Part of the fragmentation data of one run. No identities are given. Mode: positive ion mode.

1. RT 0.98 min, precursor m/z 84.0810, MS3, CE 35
56.9651/20 | 82.0656/11 | 84.0810/100

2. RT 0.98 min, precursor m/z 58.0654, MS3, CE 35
58.0654/100 | 58.4359/14

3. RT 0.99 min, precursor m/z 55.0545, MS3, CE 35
52.5658/100

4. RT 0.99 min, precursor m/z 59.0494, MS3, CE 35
52.3075/100

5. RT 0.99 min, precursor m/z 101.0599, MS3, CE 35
50.7317/70 | 50.8260/91 | 52.3903/100 | 52.8702/85 | 55.2688/80 | 57.9420/76 | 59.5934/78 | 59.7939/97 | 61.8399/96 | 61.9524/96 | 64.3017/92 | 76.3376/77 | 80.4582/86 | 83.6171/99 | 88.5675/79 | 94.5119/96 | 95.0930/85

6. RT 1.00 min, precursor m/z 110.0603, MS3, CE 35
55.0547/3 | 59.0021/2 | 65.0387/2 | 67.0419/10 | 80.0496/4 | 82.0654/12 | 95.0363/3 | 110.0602/100

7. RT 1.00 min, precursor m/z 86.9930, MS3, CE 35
52.6512/14 | 66.3291/16 | 68.9823/100 | 86.9938/17

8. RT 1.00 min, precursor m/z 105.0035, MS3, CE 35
68.9824/100 | 69.5831/48

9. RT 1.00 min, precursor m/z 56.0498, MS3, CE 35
50.8399/16 | 51.5924/21 | 52.0041/16 | 53.5376/18 | 53.6729/17 | 54.4588/23 | 56.0498/100

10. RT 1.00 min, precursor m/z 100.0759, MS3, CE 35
54.3044/16 | 56.0498/43 | 100.0759/100

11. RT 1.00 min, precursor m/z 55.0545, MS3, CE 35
53.1576/98 | 53.4713/100

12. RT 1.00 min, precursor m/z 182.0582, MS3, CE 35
71.4799/47 | 90.5181/48 | 108.0805/57 | 148.1798/86 | 178.2847/100

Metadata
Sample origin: Homo sapiens
Instrument: Thermo Fusion Tribrid Orbitrap
Study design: Untargeted metabolomics of human feces was used to find candidate activators of the aryl hydrocarbon receptor produced by gut microbiota. Feces came from people at risk for cardiovascular disease in a crossover feeding trial with defined diets.
Material: feces
Extract: 80% methanol with 0.1% formic acid
Run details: treatment: defined diet; chromatography: Reversed phase; BEH C18 column (2.1 × 100 mm, 1.7 µm particle size; )
Study: Global profiling for human feces
